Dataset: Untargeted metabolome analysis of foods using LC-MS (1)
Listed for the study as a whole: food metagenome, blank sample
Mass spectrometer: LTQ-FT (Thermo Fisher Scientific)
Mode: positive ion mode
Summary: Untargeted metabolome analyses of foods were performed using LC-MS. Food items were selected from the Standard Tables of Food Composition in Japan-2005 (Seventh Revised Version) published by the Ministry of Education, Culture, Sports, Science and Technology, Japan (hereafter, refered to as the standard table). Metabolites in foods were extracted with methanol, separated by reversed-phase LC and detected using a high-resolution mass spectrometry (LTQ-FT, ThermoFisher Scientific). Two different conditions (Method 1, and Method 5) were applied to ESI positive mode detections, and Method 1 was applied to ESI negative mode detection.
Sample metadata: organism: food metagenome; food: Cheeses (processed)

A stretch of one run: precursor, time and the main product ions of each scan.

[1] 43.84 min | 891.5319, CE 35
**> 20 %** 538.3987 / 549.2693 / 566.3487
**≤ 20 %** 326.2047 / 340.1756 / 453.2990 / 521.4230 / 532.4571 / 663.4702 / 873.5677

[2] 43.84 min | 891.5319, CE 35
**> 20 %** 549.2448 / 566.3477 / 567.4312
**≤ 20 %** 326.2821 / 453.3024 / 521.3877 / 532.2451 / 538.4158 / 550.3804 / 663.4276

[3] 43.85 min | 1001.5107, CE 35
**> 20 %** 594.3984 / 595.4050 / 773.3987 / 985.4528 / 986.4980
**≤ 20 %** 741.5398 / 742.4953 / 745.4622 / 772.4222 / 774.4379

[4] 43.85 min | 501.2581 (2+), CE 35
**> 20 %** 230.0785 / 772.4250
**≤ 20 %** 213.0817 / 408.2205 / 435.2401 / 594.4031 / 773.5191

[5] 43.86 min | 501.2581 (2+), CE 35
**> 20 %** 230.1164 / 772.4232 / 773.4150
**≤ 20 %** 213.0587 / 231.1842 / 408.3258 / 435.3527 / 594.3741

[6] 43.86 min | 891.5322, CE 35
**> 20 %** 538.4271 / 549.3704 / 566.3693
**≤ 20 %** 326.2122 / 340.2686 / 453.2682 / 521.4539 / 532.1989 / 548.4482 / 663.4590

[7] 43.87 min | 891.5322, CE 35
**> 20 %** 549.2734 / 566.3307 / 567.3849
**≤ 20 %** 326.2654 / 453.2888 / 521.3933 / 532.3801 / 538.3860 / 550.4352 / 663.3953

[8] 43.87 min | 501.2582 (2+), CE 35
**> 20 %** 230.0815 / 772.4491 / 773.4382
**≤ 20 %** 213.1756 / 231.1801 / 408.1586 / 435.2083 / 435.8752 / 594.4355

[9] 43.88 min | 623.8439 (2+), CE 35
**> 20 %** 322.2815 / 532.5694 / 541.3714 / 794.4766 / 905.6680 / 1063.6417
**≤ 20 %** 435.3228 / 907.5193 / 925.4875 / 1018.7767

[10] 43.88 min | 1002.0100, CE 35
**> 20 %** 594.3861 / 741.4261 / 772.4628 / 984.5464 / 985.5753
**≤ 20 %** 365.2931 / 577.3958 / 744.4207 / 773.4137 / 983.8976

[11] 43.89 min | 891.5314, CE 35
**> 20 %** 549.3999 / 566.3383 / 567.4268
**≤ 20 %** 326.3054 / 453.2823 / 532.3971 / 538.3928 / 539.3488 / 548.7962 / 550.4177

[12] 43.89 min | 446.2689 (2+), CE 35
**> 20 %** 326.2493 / 437.1210 / 566.3864
**≤ 20 %** 289.7762 / 314.8741 / 423.8546 / 559.6008 / 646.4216 / 648.5276 / 664.3403

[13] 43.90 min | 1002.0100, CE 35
**> 20 %** 594.3795 / 741.4353 / 772.4424 / 984.4304 / 985.5468
**≤ 20 %** 365.2586 / 577.3315 / 595.4081 / 744.4322 / 773.4781

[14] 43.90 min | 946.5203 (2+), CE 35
**> 20 %** 815.1851 / 918.4559 / 928.4113 / 929.3611 / 1122.6123 / 1123.2913 / 1296.0563 / 1304.2086 / 1304.9800 / 1845.8536

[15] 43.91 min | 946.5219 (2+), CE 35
**> 20 %** 798.5981 / 814.3365 / 815.4738 / 928.5273 / 929.4178 / 1154.7610 / 1158.9526 / 1304.5201 / 1847.7731 / 1853.5741

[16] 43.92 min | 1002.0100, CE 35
**> 20 %** 594.3964 / 741.5204 / 772.4420 / 984.4263 / 985.4969
**≤ 20 %** 365.2583 / 528.3717 / 577.3322 / 744.5077 / 773.4584

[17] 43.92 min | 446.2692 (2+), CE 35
**> 20 %** 284.3783 / 289.2837 / 298.3828 / 345.8690 / 400.4648 / 427.5872 / 428.4338 / 429.2647 / 566.5054 / 696.5476

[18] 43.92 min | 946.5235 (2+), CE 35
**> 20 %** 621.4140 / 815.5034 / 870.8471 / 928.5783 / 1062.6627 / 1122.0128 / 1304.6266 / 1305.3999 / 1714.6908
**≤ 20 %** 932.9427

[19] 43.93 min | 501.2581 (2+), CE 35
**> 20 %** 230.1008 / 772.4485 / 773.4567
**≤ 20 %** 213.0906 / 231.1070 / 408.2544 / 435.4458 / 594.4194 / 595.5035 / 774.4971

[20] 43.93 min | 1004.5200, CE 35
**> 20 %** 595.4403 / 596.4323 / 743.4983 / 774.4515 / 775.5857 / 986.5698 / 987.5105
**≤ 20 %** 594.5050 / 744.5435 / 773.4937

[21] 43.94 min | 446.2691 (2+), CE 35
**> 20 %** 200.1526 / 410.4196 / 438.2074 / 511.2953 / 663.2018
**≤ 20 %** 316.1414 / 361.2353 / 615.3077

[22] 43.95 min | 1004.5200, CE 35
**> 20 %** 595.4106 / 596.4557 / 774.4636 / 986.4722 / 987.6033
**≤ 20 %** 594.4404 / 742.4945 / 743.4707 / 773.4905 / 775.4687

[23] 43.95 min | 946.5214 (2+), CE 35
**> 20 %** 797.6747 / 798.5022 / 815.4704 / 928.4733 / 929.7587 / 1076.3489 / 1304.2563 / 1304.9232 / 1807.2419 / 1823.4745

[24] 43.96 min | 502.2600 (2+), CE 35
**> 20 %** 230.0981 / 772.4467 / 773.4426
**≤ 20 %** 213.1242 / 231.0951 / 408.2287 / 435.4577 / 594.4056 / 595.4160 / 774.4251

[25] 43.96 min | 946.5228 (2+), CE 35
**> 20 %** 797.4088 / 815.4610 / 918.7122 / 928.3914 / 929.4671 / 1122.2196 / 1154.5804 / 1304.4960 / 1862.0637 / 1886.2019

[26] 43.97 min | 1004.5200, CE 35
**> 20 %** 595.4404 / 596.4484 / 743.4501 / 774.4388 / 986.6003 / 987.5857
**≤ 20 %** 594.4149 / 742.4746 / 773.4834 / 985.8276

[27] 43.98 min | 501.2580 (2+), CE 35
**> 20 %** 230.1145 / 772.4465 / 773.4454
**≤ 20 %** 213.1537 / 231.1768 / 408.2196 / 435.5189 / 594.4052 / 595.3887 / 774.4892

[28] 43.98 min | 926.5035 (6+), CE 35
**> 20 %** 682.4235
**≤ 20 %** 554.2642 / 583.4565 / 654.4879 / 683.5439 / 730.4239 / 1940.4919 / 1983.3938 / 1994.2589 / 1995.3967

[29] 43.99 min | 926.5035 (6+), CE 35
**> 20 %** 682.4413
**≤ 20 %** 455.3276 / 554.4341 / 583.5087 / 654.5917 / 665.5566 / 730.5063 / 827.5175 / 1910.8499 / 1981.2721

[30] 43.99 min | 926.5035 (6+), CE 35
**> 20 %** 682.4720 / 683.5018 / 736.8740 / 850.5430 / 871.7819 / 981.8413 / 1015.8691 / 1986.9625
**≤ 20 %** 1003.2314 / 1306.9254

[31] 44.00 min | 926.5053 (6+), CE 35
**> 20 %** 682.4642
**≤ 20 %** 554.4114 / 583.4324 / 654.3743 / 683.5412 / 909.2870 / 1951.8881 / 1976.0145 / 1977.7416 / 1999.9656

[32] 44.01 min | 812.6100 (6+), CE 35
**> 20 %** 640.9772 / 678.7106 / 734.2392 / 847.4500 / 851.9879 / 946.5928 / 984.6293 / 1056.3464 / 1060.4117 / 1135.4917

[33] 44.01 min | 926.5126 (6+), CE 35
**> 20 %** 682.4310 / 1855.9794 / 1877.0394 / 1970.2953
**≤ 20 %** 654.6173 / 665.5546 / 1935.8248 / 1937.0803 / 1977.6989 / 1996.7150

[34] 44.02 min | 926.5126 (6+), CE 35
**> 20 %** 682.4196 / 683.3572 / 850.5527 / 981.8638
**≤ 20 %** 736.6855 / 871.3862 / 872.0193 / 987.9829 / 1015.7783 / 1998.0583

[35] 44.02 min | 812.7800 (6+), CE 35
**> 20 %** 640.9852 / 733.9805 / 734.7733 / 783.7250 / 852.0118 / 946.8311 / 984.5024 / 1017.3750 / 1023.2720 / 1135.4888

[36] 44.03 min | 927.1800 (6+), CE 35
**> 20 %** 682.4669 / 683.5128 / 736.8401 / 850.5123 / 981.8808
**≤ 20 %** 871.4466 / 872.0517 / 988.2595 / 1015.7231 / 1307.0042

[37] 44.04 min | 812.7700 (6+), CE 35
**> 20 %** 641.0605 / 678.7304 / 734.2241 / 783.7922 / 852.1557 / 946.4224 / 947.1099 / 974.2688 / 984.3395 / 1970.3717

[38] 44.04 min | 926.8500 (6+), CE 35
**> 20 %** 682.4158 / 1966.3380 / 1999.6503
**≤ 20 %** 654.3931 / 730.4048 / 1819.2694 / 1907.0198 / 1925.0909 / 1985.2701 / 1997.4950

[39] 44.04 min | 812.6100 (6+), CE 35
**> 20 %** 640.8929 / 678.6615 / 694.0877 / 734.2878 / 851.7494 / 852.3588 / 946.3494 / 984.1555 / 1017.2933 / 1135.4137

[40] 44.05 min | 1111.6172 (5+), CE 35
**> 20 %** 850.2219 / 1094.5164 / 1274.7377 / 1275.4929 / 1891.4349 / 1922.8528 / 1950.0175 / 1978.7479 / 1985.5765 / 1993.9464

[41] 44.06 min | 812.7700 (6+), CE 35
**> 20 %** 608.0285 / 641.0679 / 678.7281 / 734.2405 / 783.8444 / 852.1844 / 946.5958 / 984.2876 / 1017.3210 / 1135.4500

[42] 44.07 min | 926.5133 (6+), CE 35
**> 20 %** 682.4229 / 683.4268
**≤ 20 %** 583.3206 / 654.3998 / 730.4431 / 871.9568 / 981.8121 / 1003.1220 / 1890.3777 / 1955.1589

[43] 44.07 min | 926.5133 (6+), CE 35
**> 20 %** 682.4357 / 683.4697 / 850.3571 / 981.7236 / 1998.1639
**≤ 20 %** 654.4218 / 871.7579 / 883.5092 / 966.8973 / 1982.6310

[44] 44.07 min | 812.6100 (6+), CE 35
**> 20 %** 641.0532 / 678.7995 / 734.2498 / 852.1227 / 946.5625 / 974.3831 / 984.1618 / 1017.5325 / 1135.4246 / 1989.7825

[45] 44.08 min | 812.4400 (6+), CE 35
**> 20 %** 489.8403 / 678.5450 / 734.0728 / 783.6403 / 851.8013 / 852.7892 / 946.5625 / 984.2796 / 1023.2830 / 1135.6512

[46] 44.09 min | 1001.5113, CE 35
**> 20 %** 594.3923 / 741.5244 / 772.4207 / 984.5691
**≤ 20 %** 337.3086 / 365.3051 / 528.3578 / 577.5210 / 744.4911 / 983.8612

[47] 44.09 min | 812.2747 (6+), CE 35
**> 20 %** 641.0589 / 678.6674 / 734.2112 / 851.6422 / 852.2618 / 946.6890 / 984.6655 / 1135.6147 / 1984.4392 / 1986.5917

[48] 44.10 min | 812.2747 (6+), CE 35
**> 20 %** 641.0569 / 734.0107 / 851.8473 / 902.2864 / 946.5979 / 984.2690 / 1017.2856 / 1060.3337 / 1135.5061 / 1990.3297

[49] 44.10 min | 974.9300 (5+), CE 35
**> 20 %** 940.2402 / 1080.1260 / 1135.4569
**≤ 20 %** 734.1216 / 936.7197 / 1022.0261 / 1056.6968 / 1161.3625 / 1236.9136 / 1996.5857

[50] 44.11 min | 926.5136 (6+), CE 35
**> 20 %** 682.4568 / 683.5025 / 737.0278 / 850.5406 / 871.8314 / 890.5991 / 981.9617 / 1015.9573 / 1835.9242 / 1992.1427

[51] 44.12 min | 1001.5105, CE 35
**> 20 %** 594.3719 / 741.4644 / 772.4404 / 984.4663
**≤ 20 %** 365.3144 / 528.3442 / 577.3605 / 724.5170 / 744.5157 / 754.4704

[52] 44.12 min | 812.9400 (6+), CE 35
**> 20 %** 640.9420 / 678.8333 / 694.0866 / 734.1662 / 852.1433 / 946.4837 / 973.9892 / 984.3520 / 1023.3443 / 1060.2971

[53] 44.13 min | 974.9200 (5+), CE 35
**> 20 %** 940.2749 / 1080.0957 / 1135.4534 / 1952.4396
**≤ 20 %** 1021.8856 / 1022.5300 / 1056.5930 / 1136.3099 / 1161.3938 / 1237.0685

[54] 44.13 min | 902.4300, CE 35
**> 20 %** 630.3356 / 658.2980
**≤ 20 %** 382.2081 / 440.0559 / 587.4379 / 613.4288 / 741.6722 / 753.4831 / 778.0244 / 884.6072

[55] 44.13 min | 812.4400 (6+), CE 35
**> 20 %** 641.0067 / 678.7702 / 694.3782 / 734.1891 / 851.6826 / 852.3379 / 946.4107 / 984.2675 / 1017.4255 / 1023.3707

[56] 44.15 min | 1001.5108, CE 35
**> 20 %** 594.3914 / 741.5111 / 772.5172 / 984.5083
**≤ 20 %** 365.1749 / 512.2408 / 528.2890 / 577.3950 / 744.3853 / 983.8248

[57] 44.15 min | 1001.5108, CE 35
**> 20 %** 594.3905 / 595.3979 / 741.4527 / 772.4430 / 773.4528 / 984.5465 / 985.5039
**≤ 20 %** 365.2050 / 577.3898 / 742.5122

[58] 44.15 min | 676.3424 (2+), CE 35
**> 20 %** 976.5743 / 1089.5809 / 1090.7056
**≤ 20 %** 263.1382 / 376.1954 / 562.3488 / 594.0383 / 861.4952 / 960.5701 / 1123.5592

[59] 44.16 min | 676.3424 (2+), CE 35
**> 20 %** 263.1400 / 376.2900 / 562.5248 / 976.5446 / 1089.5519 / 1090.5527
**≤ 20 %** 594.0247 / 861.5250 / 977.5581 / 1091.6389

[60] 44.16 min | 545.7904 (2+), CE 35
**> 20 %** 480.3499 / 812.5080
**≤ 20 %** 406.7512 / 466.3710 / 471.4752 / 528.0758 / 536.8188 / 613.4172 / 741.5071 / 959.5225

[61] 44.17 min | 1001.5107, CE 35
**> 20 %** 594.3861 / 741.4714 / 772.4527 / 773.4553 / 984.5317 / 985.5149
**≤ 20 %** 365.1972 / 577.3916 / 595.3547 / 983.8037

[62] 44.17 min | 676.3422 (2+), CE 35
**> 20 %** 976.4808 / 1089.6239 / 1090.5896
**≤ 20 %** 263.1792 / 376.2430 / 562.5298 / 611.0516 / 861.5939 / 960.5723 / 977.5853

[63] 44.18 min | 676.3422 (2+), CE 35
**> 20 %** 562.6552 / 976.5156 / 1089.5693 / 1090.5896
**≤ 20 %** 263.1742 / 376.3421 / 594.0585 / 611.1339 / 960.5464 / 977.5334

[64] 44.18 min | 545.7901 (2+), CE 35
**> 20 %** 480.2995 / 812.5394
**≤ 20 %** 350.2202 / 406.7070 / 466.2701 / 471.2953 / 536.8145 / 613.4266 / 741.4688 / 959.5458

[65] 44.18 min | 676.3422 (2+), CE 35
**> 20 %** 263.1504 / 562.6219 / 976.5364 / 977.5748 / 1089.5886 / 1090.5992 / 1091.6105
**≤ 20 %** 376.2766 / 611.1756 / 960.5723

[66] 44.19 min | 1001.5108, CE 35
**> 20 %** 594.3671 / 595.3851 / 741.5413 / 772.4449 / 773.4138 / 984.5170 / 985.5033
**≤ 20 %** 365.2017 / 577.3826 / 742.5049

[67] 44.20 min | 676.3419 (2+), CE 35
**> 20 %** 976.5278 / 1089.6498 / 1090.6079
**≤ 20 %** 263.1908 / 376.2360 / 562.5881 / 594.1185 / 861.5782 / 960.5359 / 977.5639

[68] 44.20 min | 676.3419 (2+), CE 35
**> 20 %** 976.5441 / 1089.5870 / 1090.5714
**≤ 20 %** 263.1468 / 376.2445 / 562.5289 / 611.1324 / 861.5142 / 960.4786 / 977.6516

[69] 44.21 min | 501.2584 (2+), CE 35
**> 20 %** 230.1060 / 772.4072
**≤ 20 %** 213.0608 / 408.3275 / 435.3107 / 594.4313 / 773.3246

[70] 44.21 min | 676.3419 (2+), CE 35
**> 20 %** 263.1420 / 376.2433 / 562.5930 / 976.5466 / 977.5679 / 1089.5771 / 1090.5736 / 1091.5769
**≤ 20 %** 594.1041 / 960.6092

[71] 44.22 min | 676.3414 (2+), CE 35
**> 20 %** 562.6320 / 976.5629 / 1089.6346 / 1090.5756 / 1091.5532
**≤ 20 %** 263.1355 / 376.2338 / 594.0583 / 960.5642 / 977.5507

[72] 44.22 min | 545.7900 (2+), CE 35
**> 20 %** 480.3224 / 812.4807
**≤ 20 %** 279.1517 / 406.7297 / 466.2600 / 471.4408 / 536.8333 / 613.4151 / 741.4973 / 959.6491

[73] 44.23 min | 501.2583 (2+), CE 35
**> 20 %** 230.1337 / 772.4362
**≤ 20 %** 213.1490 / 408.1879 / 435.2111 / 594.4343 / 773.3588

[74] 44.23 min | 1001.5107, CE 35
**> 20 %** 594.4327 / 595.3884 / 742.4995 / 773.4548 / 774.4534 / 985.4968 / 986.5054
**≤ 20 %** 596.4614 / 743.4853 / 772.4666

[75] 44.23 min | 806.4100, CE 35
**> 20 %** 489.2518 / 560.4141 / 562.3410
**≤ 20 %** 245.1606 / 392.2007 / 420.2402 / 491.1874 / 534.3643 / 659.4062 / 788.3849

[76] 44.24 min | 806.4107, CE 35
**> 20 %** 489.2252 / 560.2801 / 562.3712
**≤ 20 %** 245.1346 / 392.3148 / 420.3224 / 491.4051 / 534.2682 / 659.4410 / 788.4345

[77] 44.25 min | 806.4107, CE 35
**> 20 %** 489.2192 / 490.2514 / 560.3275 / 562.3348
**≤ 20 %** 245.1441 / 392.3525 / 534.2540 / 561.6041 / 563.3989 / 788.3606

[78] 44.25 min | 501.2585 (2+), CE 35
**> 20 %** 230.1918 / 772.4214
**≤ 20 %** 213.0350 / 408.2995 / 435.2038 / 594.4632 / 773.2714

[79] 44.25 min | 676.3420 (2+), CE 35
**> 20 %** 562.8406 / 977.5823 / 1089.7448 / 1090.5820 / 1091.5874
**≤ 20 %** 263.1346 / 376.2739 / 594.5101 / 961.5801 / 1092.6105

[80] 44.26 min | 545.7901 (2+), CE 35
**> 20 %** 480.4329 / 812.4863
**≤ 20 %** 279.1526 / 406.9022 / 466.3730 / 471.5903 / 536.8718 / 741.4849 / 813.5775 / 959.5928

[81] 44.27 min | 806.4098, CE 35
**> 20 %** 245.1831 / 489.3214 / 560.2737 / 562.3630
**≤ 20 %** 392.1821 / 420.2487 / 491.2853 / 534.2810 / 659.4582 / 788.4105

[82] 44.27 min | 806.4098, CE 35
**> 20 %** 245.1028 / 489.2800 / 560.3309 / 562.3289
**≤ 20 %** 490.2860 / 534.2811 / 561.4538 / 563.2302 / 659.4608 / 788.3865

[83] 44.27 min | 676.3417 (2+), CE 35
**> 20 %** 263.1431 / 562.7890 / 977.5747 / 1089.7988 / 1090.6171 / 1091.6045
**≤ 20 %** 376.2784 / 862.5217 / 961.5678 / 976.5171

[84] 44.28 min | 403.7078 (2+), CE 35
**> 20 %** 245.1868 / 560.3056 / 562.3093
**≤ 20 %** 219.0519 / 247.0318 / 318.1633 / 330.1573 / 394.8075 / 534.3411 / 659.3802

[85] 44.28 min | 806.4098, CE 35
**> 20 %** 245.1838 / 489.2240 / 490.2386 / 491.2642 / 561.3214 / 562.3101 / 563.2970
**≤ 20 %** 246.1241 / 560.3018 / 564.2938

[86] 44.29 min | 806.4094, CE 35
**> 20 %** 245.1207 / 489.2224 / 560.3575 / 562.3670
**≤ 20 %** 490.2802 / 534.3098 / 561.4832 / 563.4366 / 659.3493 / 788.4377

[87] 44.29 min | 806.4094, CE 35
**> 20 %** 245.1022 / 489.3396 / 490.2808 / 491.3397 / 561.3224 / 562.4437 / 563.3565
**≤ 20 %** 246.1489 / 560.3345 / 564.4040

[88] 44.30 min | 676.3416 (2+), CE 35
**> 20 %** 263.1452 / 562.7889 / 977.5471 / 1089.7183 / 1090.6184 / 1091.6199
**≤ 20 %** 376.2595 / 976.5388 / 978.5803 / 1092.5774

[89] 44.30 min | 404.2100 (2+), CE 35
**> 20 %** 245.1257 / 560.3029 / 562.3295 / 563.2676
**≤ 20 %** 247.0824 / 318.1127 / 394.6323 / 534.2707 / 561.5210 / 659.3737

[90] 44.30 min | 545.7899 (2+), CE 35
**> 20 %** 480.4112 / 812.4738
**≤ 20 %** 279.1935 / 406.8990 / 466.4568 / 536.8357 / 613.4875 / 741.4667 / 813.4901 / 959.5576

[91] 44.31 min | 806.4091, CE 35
**> 20 %** 245.1116 / 489.2655 / 490.2781 / 491.3195 / 561.3235 / 562.3302 / 563.2985
**≤ 20 %** 246.2213 / 560.3179 / 564.3455

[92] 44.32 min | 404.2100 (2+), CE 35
**> 20 %** 245.1197 / 560.3290 / 562.2635 / 563.3115
**≤ 20 %** 219.1555 / 247.0771 / 318.1532 / 394.9837 / 534.3175 / 659.4151

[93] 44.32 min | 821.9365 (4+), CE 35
**> 20 %** 733.1528 / 737.1158 / 761.8196 / 882.9108 / 907.0197 / 907.7557 / 963.8787 / 999.2794 / 1045.3717 / 1109.4342

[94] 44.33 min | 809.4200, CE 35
**> 20 %** 245.1307 / 489.2615 / 490.2703 / 491.2809 / 492.3481 / 562.3273 / 563.3421 / 564.2999 / 565.3602
**≤ 20 %** 561.3278

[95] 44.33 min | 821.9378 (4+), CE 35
**> 20 %** 733.1299 / 761.5172 / 882.6709 / 907.2958 / 963.7476 / 998.9388 / 1045.2781 / 1109.4274 / 1959.5760 / 1963.9465

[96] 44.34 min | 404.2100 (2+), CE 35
**> 20 %** 245.1506 / 560.3083 / 562.2731 / 563.3049
**≤ 20 %** 247.0991 / 318.0834 / 394.8399 / 489.3121 / 534.2599 / 659.3672

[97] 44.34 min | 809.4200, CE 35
**> 20 %** 489.3499 / 490.3405 / 491.2715 / 492.3501 / 562.4924 / 563.3168 / 564.3580 / 565.3776
**≤ 20 %** 246.0892 / 561.5925

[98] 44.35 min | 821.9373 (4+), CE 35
**> 20 %** 733.2436 / 737.1557 / 761.7504 / 907.0769 / 907.7407 / 963.8586 / 998.9009 / 1045.4188 / 1109.4191
**≤ 20 %** 1398.6978

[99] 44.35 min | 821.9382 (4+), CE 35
**> 20 %** 761.6789 / 907.2578 / 963.8961 / 999.0435 / 1045.7302
**≤ 20 %** 733.0920 / 737.2693 / 908.2037 / 1045.0728 / 1109.3630

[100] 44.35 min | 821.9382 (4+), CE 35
**> 20 %** 907.2798 / 1968.4592 / 1984.7449
**≤ 20 %** 761.6751 / 1045.0769 / 1945.7794 / 1979.9552 / 1986.1910 / 1988.2863 / 1992.9528
